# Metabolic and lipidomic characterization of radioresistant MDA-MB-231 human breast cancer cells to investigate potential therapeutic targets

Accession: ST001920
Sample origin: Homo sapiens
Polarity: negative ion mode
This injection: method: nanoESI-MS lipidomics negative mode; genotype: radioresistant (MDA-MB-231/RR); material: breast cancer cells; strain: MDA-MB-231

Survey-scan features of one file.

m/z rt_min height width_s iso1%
806.5 1.07 3.6e3 5 -
818.1 1.07 3.6e3 2 -
836.6 1.07 3.5e3 6 -
605.0 1.07 3.2e3 5 -
864.6 1.07 2.7e3 7 -
539.3 1.07 7.3e3 2 -
775.6 1.07 3.7e3 7 -
721.6 1.07 3.1e3 7 -
606.9 1.07 7.0e3 9 -
592.2 1.07 5.5e3 9 -
718.6 1.07 5.1e3 6 -
595.3 1.07 4.8e3 3 -
746.6 1.07 3.1e3 3 -
551.6 1.07 2.7e3 2 -
761.6 1.07 5.4e3 3 62
559.6 1.07 5.0e3 2 -
809.9 1.07 4.7e3 2 -
568.2 1.08 6.8e3 14 -
785.2 1.08 6.1e3 6 -
862.5 1.08 3.0e3 4 -
587.8 1.08 6.5e3 14 -
556.6 1.08 5.2e3 8 -
758.2 1.08 4.2e3 3 -
812.5 1.08 3.2e3 2 49
757.4 1.08 2.8e3 6 -
539.1 1.08 7.1e3 3 -
588.1 1.08 5.5e3 6 -
551.1 1.08 4.5e3 12 -
784.9 1.08 4.3e3 2 -
589.8 1.08 3.9e3 4 -
633.2 1.08 3.7e3 2 -
805.8 1.08 3.6e3 9 -
550.1 1.08 4.1e3 10 -
1086.2 1.08 3.0e3 7 -
885.8 1.08 7.3e3 1 -
580.2 1.08 4.5e3 8 -
576.3 1.08 3.5e3 2 -
597.5 1.08 3.2e3 2 -
750.6 1.08 3.0e3 4 75
599.2 1.08 2.7e3 7 -
575.5 1.08 2.6e3 1 -
616.0 1.09 6.3e3 6 -
808.2 1.09 6.1e3 4 -
1067.7 1.09 3.7e3 1 -
508.3 1.09 2.9e3 7 -
746.4 1.09 2.7e3 6 -
590.6 1.09 2.6e3 3 -
598.8 1.09 2.6e3 10 -
640.1 1.09 3.3e3 15 -
615.2 1.09 3.3e3 12 -
1038.8 1.09 3.1e3 1 -
618.1 1.09 3.0e3 4 -
552.3 1.09 3.7e3 5 -
861.6 1.09 3.6e3 4 -
1065.9 1.09 3.2e3 6 -
634.3 1.09 3.1e3 12 -
1039.4 1.09 2.6e3 5 -
789.6 1.09 5.1e3 2 -
590.2 1.09 4.3e3 7 -
775.8 1.09 3.6e3 2 77
805.9 1.09 3.5e3 14 -
637.1 1.09 2.8e3 11 -
759.2 1.10 4.9e3 6 -
557.5 1.10 3.0e3 3 -
578.3 1.10 6.2e3 2 54
511.4 1.10 3.8e3 3 -
764.5 1.10 2.9e3 3 -
622.1 1.10 2.7e3 5 -
617.5 1.10 2.6e3 3 -
560.6 1.10 6.4e3 4 -
568.4 1.10 5.3e3 3 53
549.1 1.10 3.7e3 9 -
722.6 1.10 3.3e3 5 -
622.2 1.10 2.6e3 6 -
818.4 1.10 4.5e3 2 77
746.6 1.10 2.9e3 11 -
1063.6 1.10 2.8e3 6 -
1014.9 1.10 2.7e3 1 -
608.2 1.11 7.4e3 3 -
610.0 1.11 7.3e3 5 -
792.5 1.11 2.7e3 9 -
596.3 1.11 6.9e3 8 -
590.0 1.11 4.4e3 6 -
630.8 1.11 4.1e3 8 -
1040.6 1.11 3.8e3 9 -
835.8 1.11 3.3e3 3 -
511.1 1.11 6.6e3 6 -
616.2 1.11 6.2e3 5 -
560.1 1.11 5.4e3 12 -
613.1 1.11 5.3e3 4 -
576.0 1.11 4.2e3 7 -
774.5 1.11 2.9e3 6 -
507.0 1.11 2.9e3 14 -
604.8 1.11 2.7e3 5 -
612.1 1.11 7.1e3 15 -
642.3 1.11 3.0e3 6 59
1068.6 1.11 2.7e3 2 74
593.3 1.11 3.8e3 7 -
600.1 1.11 3.6e3 13 -
534.0 1.11 3.5e3 4 -
